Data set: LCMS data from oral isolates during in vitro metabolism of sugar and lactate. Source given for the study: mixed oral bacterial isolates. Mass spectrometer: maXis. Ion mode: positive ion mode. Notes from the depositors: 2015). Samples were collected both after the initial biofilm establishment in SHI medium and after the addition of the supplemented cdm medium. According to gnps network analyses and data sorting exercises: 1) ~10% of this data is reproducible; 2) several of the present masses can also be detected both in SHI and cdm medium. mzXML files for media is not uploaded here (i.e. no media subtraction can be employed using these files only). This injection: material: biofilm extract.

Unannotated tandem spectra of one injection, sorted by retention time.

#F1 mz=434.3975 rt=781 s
119.0881;0.21
123.1112;0.21
154.9989;0.21
191.1734;0.25
198.9811;0.19
200.1506;0.19
225.1566;0.20
236.1181;0.24
243.1855;0.20
262.1664;0.18
264.2618;0.20
268.2620;1.00
269.2650;0.30
271.2043;0.21
331.2407;0.22
386.3419;0.21
392.9628;0.19
418.3853;0.19
425.2767;0.19
431.3477;0.19
432.2865;0.33
432.3403;0.18

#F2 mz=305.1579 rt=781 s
155.9915;0.05
170.0996;0.08
303.1541;0.16
305.1547;1.00

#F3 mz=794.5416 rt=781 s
128.1455;0.15
146.9801;0.30
172.1122;0.23
184.0728;0.77
185.0728;0.26
439.3828;0.15
449.3617;0.15
450.3636;0.15
471.0943;0.48
590.1684;0.16
610.9343;0.15
666.4859;0.17
667.4835;0.14
725.5494;0.38
726.5466;0.23
727.5514;0.15
790.5109;0.16
791.0151;0.18
791.6365;0.16
792.0197;0.16
792.5869;0.22
794.5316;1.00

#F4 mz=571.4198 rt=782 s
116.0520;0.03
124.1202;0.03
134.0976;0.03
150.1282;0.05
238.1776;0.03
254.2865;0.04
261.1287;0.06
271.1454;0.03
282.2838;0.04
283.1295;0.03
283.2655;0.03
365.1281;0.03
375.1866;0.03
504.4344;0.05
505.3741;0.03
568.4828;0.04
568.7122;0.03
569.4003;0.08
569.4557;0.09
569.5676;0.03
569.8375;0.03
571.4130;1.00

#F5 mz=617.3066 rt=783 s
135.0835;0.18
135.1136;0.18
136.1087;0.27
150.1235;0.89
206.0089;0.39
212.1449;0.18
295.0587;0.34
305.2541;0.18
321.1979;0.29
323.2019;0.18
323.2555;0.37
324.2583;0.24
329.2415;0.68
330.2461;0.50
393.9724;0.34
613.4619;0.41
614.4584;0.51
614.5579;0.19
615.3440;0.19
615.4373;0.72
615.4685;1.00
615.5435;0.22

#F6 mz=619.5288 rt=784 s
150.1278;0.08
186.9621;0.04
206.0035;0.05
264.2683;0.07
311.9464;0.04
323.2516;0.12
324.2549;0.04
333.9400;0.07
393.9642;0.06
412.1507;0.04
413.9712;0.05
455.9860;0.06
475.9883;0.12
477.9911;0.05
539.9985;0.16
558.0125;0.11
616.4754;0.05
617.3062;0.08
617.4397;0.12
617.4976;0.16
617.5657;0.05
619.5226;1.00

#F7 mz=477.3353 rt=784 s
116.0488;0.03
150.1298;0.02
168.9970;0.02
169.1071;0.02
172.1136;0.04
173.9603;0.02
217.1044;0.02
222.1121;0.02
228.1078;0.02
411.3889;0.02
433.2722;0.03
433.3177;0.02
434.3043;0.02
435.3667;0.02
436.3280;0.02
437.2761;0.03
474.0964;0.04
474.3620;0.02
475.1007;0.03
475.3171;0.24
475.3992;0.03
477.3300;1.00

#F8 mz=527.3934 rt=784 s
130.1562;0.07
134.1046;0.08
150.1256;0.18
171.1161;0.07
196.1029;0.06
202.9195;0.06
243.1205;0.07
245.2258;0.08
259.1334;0.09
261.1492;0.06
274.0886;0.08
282.2784;0.11
312.3079;0.06
357.1371;0.07
489.2914;0.08
524.2571;0.06
524.3434;0.07
524.5141;0.21
524.6002;0.11
525.4451;1.00
525.5168;0.13
525.6008;0.08

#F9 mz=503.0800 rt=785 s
116.0517;0.20
172.1141;1.00
173.1167;0.07
174.1108;0.04
439.1264;0.02
461.3346;0.04
462.3426;0.02
501.3336;0.02
503.0745;0.15

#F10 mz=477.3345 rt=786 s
116.0520;0.03
129.1432;0.04
150.1254;0.03
167.9934;0.04
172.1092;0.03
174.1151;0.04
217.1042;0.04
274.1159;0.03
312.2866;0.05
370.3222;0.04
372.2195;0.04
407.3200;0.03
417.3275;0.04
435.3153;0.04
440.8441;0.04
459.3173;0.04
461.3340;0.06
475.0916;0.12
475.3179;0.46
475.3789;0.05
475.3993;0.09
477.3293;1.00

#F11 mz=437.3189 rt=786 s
128.0104;0.18
184.0751;0.18
196.1112;0.25
199.0990;0.17
201.1684;0.30
220.0773;0.27
221.1313;0.18
239.1753;0.20
248.1061;0.47
249.1054;0.17
263.2340;0.18
301.2236;0.18
310.3098;0.25
323.2985;0.20
368.2913;0.19
377.3291;0.20
397.7946;0.18
419.3241;0.21
421.3386;0.19
435.3191;0.52
435.3534;0.26
437.3173;1.00

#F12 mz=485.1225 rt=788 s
116.0520;0.44
145.0975;0.13
150.1254;0.44
151.1414;0.14
163.1457;0.15
172.1113;0.27
186.1303;0.34
199.1437;0.13
225.1623;0.12
245.2316;0.12
268.0049;0.12
294.1225;0.13
349.1630;0.14
405.4036;0.16
440.3548;0.12
445.3132;0.16
446.3069;0.16
482.3739;0.29
482.4684;0.18
483.3600;0.44
483.4692;0.12
485.1172;1.00

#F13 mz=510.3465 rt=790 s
244.0734;0.09
284.2941;0.08
296.0676;0.08
328.2225;0.06
381.3168;0.08
389.2310;0.08
430.2192;0.08
441.3114;0.06
442.3195;0.06
470.3468;0.07
471.1023;0.14
472.3562;0.06
499.3477;0.06
507.3301;0.10
507.3674;0.10
507.4572;0.07
508.1952;0.06
508.3434;0.06
508.3907;0.10
508.4837;0.27
508.5766;0.41
510.3415;1.00

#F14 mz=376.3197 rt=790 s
147.1157;0.60
167.9879;0.79
168.9954;0.51
169.9903;0.47
175.1483;0.45
247.2363;0.61
285.2143;0.60
294.9933;0.62
309.1952;0.61
317.2822;1.00
317.9100;0.39
318.2791;0.40
323.7274;0.56
327.2893;0.40
334.2983;0.48
335.2472;0.57
335.3092;0.60
373.3070;0.47
373.7762;0.64
374.1188;0.59
374.2882;0.32
374.3327;0.95

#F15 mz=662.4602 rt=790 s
325.2064;0.07
340.1904;0.05
359.2145;0.06
360.2288;0.04
452.9427;0.05
471.2738;0.05
489.3168;0.05
521.3995;0.05
523.5103;0.06
532.3723;0.05
620.0862;0.04
621.1109;0.06
622.0876;0.07
645.4442;0.08
658.5734;0.06
659.4211;0.09
659.5260;0.07
660.0355;0.04
660.4248;0.12
660.5452;0.08
660.6526;0.07
662.4521;1.00

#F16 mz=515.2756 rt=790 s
136.1089;0.15
150.1253;0.12
164.1435;0.09
172.1089;0.14
314.9928;0.09
329.1497;0.09
332.2838;0.10
334.3041;0.09
350.3001;0.16
455.1165;0.20
471.0946;0.13
473.1025;0.09
473.2979;0.09
473.3774;0.21
475.3187;0.43
476.3173;0.11
477.3295;1.00
478.3276;0.36
512.3626;0.15
513.3711;0.24
513.5081;0.09
515.2686;0.42

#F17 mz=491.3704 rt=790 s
128.1385;0.08
216.9183;0.13
249.1268;0.08
262.0917;0.08
270.9777;0.08
283.2716;0.08
285.1773;0.07
310.2963;0.11
417.3877;0.09
426.3148;0.08
431.3882;0.13
447.3185;0.18
448.3209;0.12
449.3257;0.13
451.3139;0.23
488.3266;0.83
488.5071;0.09
488.8267;0.73
489.3293;0.25
489.4202;0.26
489.8353;0.27
491.3633;1.00

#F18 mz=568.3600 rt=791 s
150.1254;0.08
172.1119;0.16
175.1149;0.08
200.0610;0.07
203.1808;0.07
224.1035;0.12
226.9474;0.09
232.0749;0.07
242.1196;0.07
246.0497;0.07
335.2673;0.12
336.2745;0.07
341.3139;0.07
351.2425;0.07
362.9262;0.11
367.2399;0.17
420.3303;0.07
501.3265;0.08
527.4202;0.08
529.3574;0.09
566.4763;0.12
568.3544;1.00

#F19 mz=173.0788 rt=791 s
128.0467;0.12
135.1056;0.09
145.0741;0.09
160.0970;0.08
173.0768;1.00

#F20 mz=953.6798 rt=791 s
133.1065;0.08
172.1176;0.15
226.9495;0.11
394.3023;0.07
475.3632;0.07
477.3434;0.10
479.3533;0.13
481.3526;0.11
495.3080;0.08
497.3508;0.07
514.3954;0.08
514.9102;0.08
519.3816;0.08
522.5883;0.13
587.4558;0.08
652.9041;0.07
692.5272;0.07
753.5762;0.08
881.6870;0.08
950.7100;0.12
951.7126;0.08
953.6733;1.00

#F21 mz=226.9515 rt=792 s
101.0751;0.40
109.0996;0.49
111.1148;0.65
128.9446;0.46
158.9661;0.68
159.9666;0.66
163.9378;0.56
167.1796;0.64
183.0886;0.49
184.0945;0.48
184.2052;0.46
209.0975;0.63
211.1118;0.62
225.1362;1.00
225.1960;0.57

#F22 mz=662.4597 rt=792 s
136.1091;0.11
150.1263;0.09
173.0798;0.11
217.1194;0.08
305.1818;0.07
365.2013;0.07
367.3456;0.08
375.2122;0.10
385.8985;0.08
521.4857;0.08
576.3486;0.08
620.1057;0.13
621.0938;0.08
622.0923;0.09
628.3987;0.08
658.9241;0.09
659.4186;0.14
660.1247;0.07
660.4348;0.24
660.5241;0.10
660.5618;0.09
662.4543;1.00

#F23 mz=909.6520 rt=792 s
146.9800;0.04
175.0366;0.03
218.1009;0.03
451.3047;0.03
455.3392;0.03
457.2964;0.05
461.3441;0.03
465.2400;0.03
468.3832;0.03
471.1013;0.04
477.3461;0.04
513.2922;0.03
522.6028;0.04
569.4991;0.03
773.8323;0.03
776.5585;0.03
777.5776;0.05
793.4593;0.03
906.3134;0.03
907.6146;0.04
907.7681;0.04
909.6467;1.00

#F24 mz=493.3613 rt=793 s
124.1143;0.08
150.1254;0.13
167.9950;0.12
169.9891;0.08
193.0863;0.08
209.1999;0.09
269.2301;0.08
270.9789;0.08
288.1483;0.09
325.2323;0.08
411.2702;0.10
435.3277;0.10
449.3256;0.12
453.3255;0.09
455.1267;0.08
476.3145;0.12
477.3371;0.10
490.4412;0.32
491.3101;0.19
491.3701;0.82
491.4469;0.13
493.3564;1.00

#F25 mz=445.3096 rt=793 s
161.1323;0.08
172.1157;0.09
174.0480;0.08
176.1495;0.10
177.0805;0.10
187.1401;0.07
231.1733;0.08
232.1200;0.10
243.9324;0.09
244.1439;0.11
287.2032;0.09
308.8969;0.08
309.2713;0.07
403.2949;0.10
404.3111;0.11
404.9861;0.08
405.3150;0.13
406.3179;0.09
427.3505;0.09
436.4870;0.08
443.3246;0.08
445.3092;1.00

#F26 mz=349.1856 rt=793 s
124.9983;0.07
129.9845;0.07
167.9893;0.04
184.0745;0.16
226.9534;0.05
246.0320;0.08
263.1615;0.06
264.2733;0.09
307.1261;0.04
309.2048;0.08
317.0970;0.06
347.1678;0.06
347.2160;0.07
347.2568;0.10
349.1826;1.00

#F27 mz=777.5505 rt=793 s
146.9794;0.12
150.1283;0.26
184.0748;0.12
274.8893;0.09
309.2433;0.10
339.1971;0.10
352.8858;0.11
437.3398;0.09
461.3198;0.12
497.3008;0.10
523.3293;0.10
573.4792;0.14
644.6086;0.13
708.8078;0.09
733.4767;0.11
773.5154;0.12
773.6552;0.11
774.5324;0.13
774.5973;0.15
774.6310;0.11
775.5076;0.21
777.5509;1.00

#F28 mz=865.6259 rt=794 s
294.1451;0.03
359.2007;0.04
393.2952;0.11
394.2986;0.07
411.2740;0.04
412.3402;0.03
471.1025;0.04
477.3380;0.03
491.3394;0.04
492.3829;0.05
493.3307;0.14
494.3270;0.09
495.2804;0.03
495.3415;0.14
496.3396;0.06
497.3569;0.07
499.3730;0.03
523.3232;0.04
862.3668;0.04
863.5601;0.04
863.6893;0.03
865.6201;1.00

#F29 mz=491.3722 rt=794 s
149.1321;0.11
167.9913;0.14
208.0729;0.11
296.0528;0.11
323.1108;0.12
353.2046;0.11
404.9138;0.13
431.3500;0.15
444.3553;0.11
449.2809;0.11
449.3342;0.30
453.3268;0.12
464.3902;0.13
466.2878;0.11
471.4806;0.11
488.3322;0.19
488.3659;0.11
488.4156;0.14
488.8333;0.20
489.3317;0.17
489.4201;0.21
491.3709;1.00

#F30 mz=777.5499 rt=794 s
146.9803;0.13
184.0709;0.30
231.1368;0.09
270.9864;0.09
295.8679;0.10
313.2741;0.16
359.2181;0.10
393.2942;0.44
394.2933;0.26
405.3288;0.13
407.2921;0.10
407.3563;0.12
409.2721;0.18
410.4631;0.11
495.2972;0.12
497.3030;0.17
521.3076;0.13
725.5566;0.10
728.4775;0.09
773.5264;0.12
775.5562;0.09
777.5463;1.00

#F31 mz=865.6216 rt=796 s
146.9832;0.04
393.2954;0.69
394.2994;0.25
395.3015;0.05
413.2634;0.10
473.3683;0.03
475.3201;0.09
475.3854;0.12
476.3751;0.04
477.3318;0.24
478.3397;0.04
479.3473;0.13
491.3076;0.04
493.3215;0.11
494.3275;0.03
495.2982;1.00
495.8235;0.03
496.3021;0.32
497.2997;0.09
497.3573;0.05
500.2257;0.04
865.6192;0.18

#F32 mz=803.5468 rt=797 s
111.1173;0.07
116.0549;0.07
137.1159;0.11
146.9803;0.07
184.0715;0.63
185.0803;0.09
186.0732;0.09
217.1027;0.08
301.1402;0.11
393.2930;0.17
413.2651;1.00
414.2700;0.26
415.2727;0.15
433.2902;0.07
462.3553;0.10
463.3460;0.19
464.3547;0.09
476.3828;0.09
800.6863;0.13
801.5214;0.08
801.6191;0.13
803.5359;0.09

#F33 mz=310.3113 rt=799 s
107.9659;0.13
123.1186;0.09
182.0379;0.10
218.8716;0.09
224.1438;0.09
286.0340;0.05
293.1153;0.11
307.7228;0.05
310.3105;1.00

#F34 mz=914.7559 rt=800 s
172.1201;0.04
459.3172;0.03
461.3391;0.11
462.3529;0.46
462.4727;0.02
463.3019;0.03
463.3556;0.22
464.3567;0.03
465.3512;0.09
466.3519;0.05
466.5345;0.06
467.3516;0.03
467.5341;0.03
471.2471;0.14
472.2594;0.03
475.3864;1.00
476.3901;0.37
477.3337;0.05
477.3981;0.03
478.3316;0.03
479.3471;0.08
522.5851;0.04

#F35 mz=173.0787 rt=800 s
131.0532;0.09
135.1006;0.11
156.0846;0.08
159.0889;0.21
160.9808;0.08
173.0778;1.00

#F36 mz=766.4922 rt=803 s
107.9702;0.07
116.0636;0.07
122.1028;0.08
150.1257;0.10
164.0016;0.08
184.0732;0.08
199.0949;0.08
301.2098;0.08
355.1828;0.08
476.2339;0.08
477.3420;0.08
551.3582;0.24
577.3693;0.18
578.3765;0.08
595.3331;0.10
630.4141;0.08
762.4916;0.10
763.5673;0.12
764.5433;0.10
764.5555;0.09
764.6800;0.08
766.4932;1.00

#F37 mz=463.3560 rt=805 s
144.0816;0.03
170.0955;0.03
172.1104;0.04
182.0084;0.03
242.2835;0.06
251.0961;0.03
268.1536;0.03
270.9800;0.03
279.0359;0.03
309.2538;0.03
346.2451;0.03
363.1822;0.03
396.4128;0.03
418.3269;0.03
419.3288;0.04
421.3485;0.03
424.1187;0.03
437.1608;0.03
447.2171;0.03
460.3609;0.05
461.3354;0.48
463.3544;1.00

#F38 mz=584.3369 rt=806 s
116.0539;0.05
129.9890;0.03
135.1052;0.07
150.1280;0.15
151.1278;0.03
156.1377;0.19
172.1147;0.08
268.0775;0.15
302.1692;0.03
341.2684;0.04
363.2440;0.06
395.2119;0.15
455.1854;0.17
456.1809;0.10
457.1849;0.06
545.4605;0.03
581.4395;0.04
581.4733;0.03
582.3954;0.07
582.5029;0.05
582.6018;0.03
584.3318;1.00

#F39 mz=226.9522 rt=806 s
90.9786;1.00
98.1043;0.80
111.1201;0.86
124.1254;0.80
142.1617;0.98
143.9675;0.98
158.9583;0.98
161.2005;0.58
167.1752;0.60
185.1038;0.52
199.1087;0.65
211.1213;0.65
225.1341;0.78
225.2058;0.45

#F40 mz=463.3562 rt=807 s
140.1434;0.03
150.1255;0.02
163.1190;0.02
172.1104;0.02
177.0885;0.02
181.0968;0.02
182.0032;0.02
183.1891;0.02
190.9382;0.02
243.0661;0.02
245.0529;0.02
286.0333;0.02
396.4127;0.02
419.9447;0.02
423.3186;0.03
425.3372;0.02
444.9602;0.02
445.3381;0.02
460.3264;0.03
460.3786;0.12
461.3405;0.30
463.3536;1.00

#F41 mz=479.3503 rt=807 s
118.0639;0.05
167.9910;0.07
173.0806;0.09
269.1650;0.05
311.3153;0.06
409.2915;0.05
437.3424;0.10
439.1274;0.07
441.1275;0.06
441.3159;0.12
442.3174;0.05
455.3516;0.05
459.3205;0.05
461.3418;0.06
465.8372;0.06
476.3298;0.08
476.4218;0.07
477.0906;0.11
477.2548;0.05
477.3332;0.73
477.4171;0.10
479.3455;1.00

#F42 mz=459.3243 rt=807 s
129.9868;0.11
145.0005;0.09
149.1299;0.08
197.0529;0.08
219.1132;0.08
226.9445;0.09
242.0712;0.07
253.0901;0.08
257.1207;0.08
279.8912;0.11
281.0977;0.09
306.3142;0.08
413.3759;0.08
416.3067;0.09
417.3084;0.15
418.4020;0.51
419.4037;0.22
456.3598;0.08
457.3141;0.33
457.4094;0.07
457.4487;0.10
459.3228;1.00

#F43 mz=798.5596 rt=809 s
120.0822;0.02
131.1580;0.02
135.0035;0.03
135.1066;0.04
136.1119;1.00
137.1140;0.10
146.0376;0.02
158.9621;0.02
184.0728;0.12
185.0768;0.02
217.1058;0.03
461.3293;0.02
592.5391;0.02
613.5634;0.02
653.6039;0.03
713.2234;0.02
795.5617;0.05
795.6272;0.02
796.5424;0.04
796.5665;0.02
798.5528;0.06

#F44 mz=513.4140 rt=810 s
119.0890;0.03
147.1146;0.03
149.1323;0.03
173.1172;0.03
226.9484;0.07
256.2630;0.05
257.2707;0.04
260.0714;0.03
260.1516;0.03
283.2653;0.05
284.2780;0.03
451.3529;0.03
473.3450;0.03
473.3735;0.04
475.3161;0.09
475.3850;0.04
510.4993;0.04
510.5997;0.05
511.3533;0.04
511.3919;0.07
511.5096;0.05
513.4097;1.00

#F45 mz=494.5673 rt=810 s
156.1382;0.05
173.1146;0.02
201.1951;0.03
212.2362;0.03
238.1608;0.03
242.2852;0.03
244.2155;0.02
252.8875;0.02
269.2074;0.03
283.1703;0.03
328.2615;0.02
451.3503;0.09
453.3747;0.03
454.3114;0.03
455.1257;0.02
455.3232;0.03
456.2136;0.03
491.3299;0.04
491.4013;0.03
492.3568;0.06
492.4565;0.12
494.5641;1.00

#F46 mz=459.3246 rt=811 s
116.0528;0.10
117.0583;0.10
155.1127;0.10
172.1105;0.09
174.0559;0.11
209.0215;0.12
222.1284;0.10
235.0414;0.09
261.1348;0.13
364.9748;0.09
379.2981;0.10
416.1106;0.13
416.2725;0.13
418.3201;0.13
418.4003;0.92
419.4097;0.31
437.2983;0.09
442.3444;0.10
448.9910;0.11
456.4560;0.18
457.3119;0.17
459.3229;1.00

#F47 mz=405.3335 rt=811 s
133.0979;0.09
135.0040;0.07
152.0134;0.11
153.0216;0.08
167.9905;0.15
184.0735;0.12
185.0849;0.09
226.9475;0.07
264.2659;0.31
265.2763;0.17
268.2189;0.08
283.2507;0.09
295.2182;0.10
297.2631;0.07
332.1020;0.09
344.3333;0.09
345.3138;0.10
389.2030;0.07
398.3354;0.08
403.3098;0.25
403.3420;0.09
405.3333;1.00

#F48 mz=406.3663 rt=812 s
98.9835;0.04
105.0719;0.04
119.0911;0.03
124.9982;0.05
152.0090;0.07
153.1423;0.04
167.9899;0.03
184.0727;0.14
185.0764;0.09
198.2224;0.04
201.0117;0.03
215.1776;0.03
240.1798;0.04
264.2675;0.06
265.2674;0.04
269.0768;0.04
276.9290;0.03
281.2178;0.03
291.8867;0.03
369.3870;0.03
398.3422;0.03
406.3646;1.00

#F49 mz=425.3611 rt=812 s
121.0954;0.07
123.1253;0.11
135.1214;0.11
172.1120;0.08
175.1472;0.08
189.1603;0.11
199.9690;0.08
214.9878;0.09
257.2164;0.10
285.2168;0.09
287.1223;0.11
291.3090;0.08
310.3083;0.09
314.8931;0.09
325.2826;0.09
349.2848;0.08
381.3085;0.08
382.3235;0.09
406.3483;0.08
423.3295;0.11
423.3656;0.17
425.3591;1.00

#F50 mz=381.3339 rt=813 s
95.0825;0.11
135.0035;0.08
135.1168;0.08
145.0244;0.08
149.0934;0.09
150.1230;0.08
158.9620;0.06
167.9931;0.07
169.9924;0.07
172.1131;0.07
188.1161;0.08
226.9505;0.06
227.1394;0.06
230.1245;0.07
323.3401;0.06
366.3746;0.14
367.3492;0.18
371.8313;0.07
379.1935;0.09
379.2322;0.08
379.3003;0.09
381.3337;1.00

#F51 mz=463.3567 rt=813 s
116.0506;0.01
141.1630;0.02
149.0195;0.02
158.9670;0.01
172.1142;0.02
190.1305;0.01
214.2502;0.01
233.0198;0.01
242.2802;0.03
259.0966;0.01
270.9834;0.01
278.0097;0.01
297.3077;0.01
319.2626;0.01
420.3367;0.01
420.3974;0.01
446.5315;0.01
447.1794;0.01
459.3010;0.01
460.3391;0.02
461.3388;0.18
463.3555;1.00

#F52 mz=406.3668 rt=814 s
95.0883;0.04
109.1001;0.04
123.1142;0.03
149.1322;0.04
161.1348;0.04
167.9945;0.07
184.0724;0.26
185.0722;0.07
188.1625;0.04
195.1216;0.04
224.0367;0.03
250.1793;0.03
257.2355;0.03
264.2656;0.07
265.2733;0.05
273.2617;0.04
276.8462;0.04
292.3085;0.04
323.2721;0.03
398.8380;0.08
404.3160;0.05
406.3627;1.00

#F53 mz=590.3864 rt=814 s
120.0857;0.06
135.1122;0.06
136.1105;0.20
143.0920;0.06
150.1271;0.58
151.1315;0.21
173.0787;0.53
173.1216;0.06
174.0808;0.09
211.0997;0.06
242.1888;0.06
250.1765;0.06
302.2028;0.06
375.2503;0.32
401.2646;0.26
402.2757;0.06
587.3987;0.08
587.4356;0.09
587.4988;0.13
588.4504;0.12
588.5444;0.14
590.3847;1.00

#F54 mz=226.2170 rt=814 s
90.9806;0.12
97.0997;0.06
111.0796;0.12
111.1174;0.12
114.0972;0.06
115.9627;0.11
116.9744;0.12
126.9641;0.12
158.9746;0.14
166.1552;0.07
210.0730;0.13
210.1134;0.10
212.0970;0.06
224.1946;0.09
226.2160;1.00

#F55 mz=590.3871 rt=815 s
136.1090;0.07
137.1067;0.08
147.0882;0.09
150.1275;0.83
151.1290;0.26
163.1496;0.13
171.1007;0.09
172.1159;0.16
173.0785;1.00
173.1173;0.08
174.0863;0.10
213.1739;0.10
216.1363;0.08
296.0635;0.08
301.1775;0.08
375.2459;0.17
401.2575;0.11
587.4434;0.11
587.5312;0.11
588.4456;0.17
588.5393;0.10
590.3823;0.49

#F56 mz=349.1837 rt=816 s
125.0007;0.05
129.9869;0.06
151.1295;0.04
160.1160;0.05
167.9946;0.04
177.0125;0.09
178.9793;0.05
205.0442;0.05
234.1423;0.04
248.1093;0.07
265.9359;0.03
280.0778;0.06
309.2227;0.07
329.0013;0.03
329.0265;0.03
347.1746;0.05
347.2053;0.11
349.1834;1.00

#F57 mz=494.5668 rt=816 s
226.9798;0.01
234.2244;0.01
257.2387;0.01
270.3101;0.04
271.3111;0.02
309.2784;0.02
312.0462;0.04
314.0408;0.02
322.1138;0.02
329.0985;0.02
368.1129;0.02
370.1233;0.02
388.1286;0.02
451.3539;0.02
452.3563;0.03
454.2202;0.32
455.2190;0.08
455.3231;0.02
456.2189;0.12
457.2222;0.02
492.4572;0.03
494.5642;1.00

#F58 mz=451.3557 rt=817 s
119.0845;0.08
124.1255;0.08
135.0035;0.13
163.1470;0.09
167.9868;0.10
169.1288;0.10
215.1425;0.08
217.2054;0.07
233.0836;0.07
236.1503;0.10
281.1244;0.07
282.2668;0.07
311.2942;0.07
378.3142;0.08
381.2968;0.08
408.3334;0.11
432.3433;0.11
448.3709;0.24
449.2862;0.09
449.3375;0.58
449.3809;0.47
451.3549;1.00

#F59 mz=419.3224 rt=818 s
109.1105;0.05
121.0275;0.07
127.1473;0.09
128.1531;0.04
145.1059;0.04
149.0235;1.00
150.0276;0.12
151.1294;0.06
158.1050;0.04
167.0353;0.06
167.9971;0.04
168.2138;0.04
173.0936;0.04
209.1107;0.04
209.1322;0.08
210.1509;0.05
262.1681;0.04
275.1629;0.09
293.1765;0.08
389.3168;0.04
417.2003;0.05
417.3165;0.07

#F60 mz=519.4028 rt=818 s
115.0836;0.26
135.0058;0.10
150.1277;0.37
177.0858;0.10
270.3187;0.27
271.3307;0.13
279.2256;0.10
305.0267;0.11
316.1713;0.15
405.3212;0.11
459.3223;0.11
459.3808;0.17
475.3120;0.18
476.3231;0.11
477.3389;0.18
478.3279;0.18
478.3531;0.16
479.3519;0.23
481.3609;0.21
516.4651;0.14
517.4497;0.51
519.4011;1.00

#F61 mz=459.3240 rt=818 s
135.1075;0.14
156.0995;0.12
158.9670;0.10
166.9823;0.11
187.0503;0.14
371.8965;0.13
403.2539;0.09
414.4001;0.10
415.3233;0.13
416.1887;0.11
417.3159;0.10
418.3196;0.09
419.3010;0.12
438.3393;0.14
442.3066;0.10
442.3652;0.12
454.6977;0.12
455.9547;0.10
456.3925;0.10
457.3113;0.17
457.3596;0.19
459.3230;1.00

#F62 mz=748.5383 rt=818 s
116.0543;0.16
150.1276;0.42
153.0549;0.15
166.0629;0.10
172.1158;0.12
173.0910;0.14
184.0735;0.20
204.0876;0.11
206.1016;0.62
207.1053;0.12
217.0977;0.13
219.1721;0.20
220.9346;0.11
235.0984;0.51
340.2976;0.12
603.5432;0.17
604.5414;0.11
605.5607;0.12
745.5860;0.22
746.6025;0.10
746.6605;0.15
748.5331;1.00

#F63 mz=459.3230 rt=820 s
159.1176;0.13
199.1537;0.13
236.2359;0.12
270.2269;0.10
287.1763;0.10
288.1788;0.10
322.8571;0.12
349.2997;0.10
367.2977;0.11
393.2075;0.10
394.8891;0.11
402.2754;0.11
416.2699;0.10
416.3029;0.11
419.3317;0.13
420.3302;0.12
443.2657;0.10
456.3450;0.11
456.4582;0.14
457.2737;0.20
457.3136;0.17
459.3207;1.00
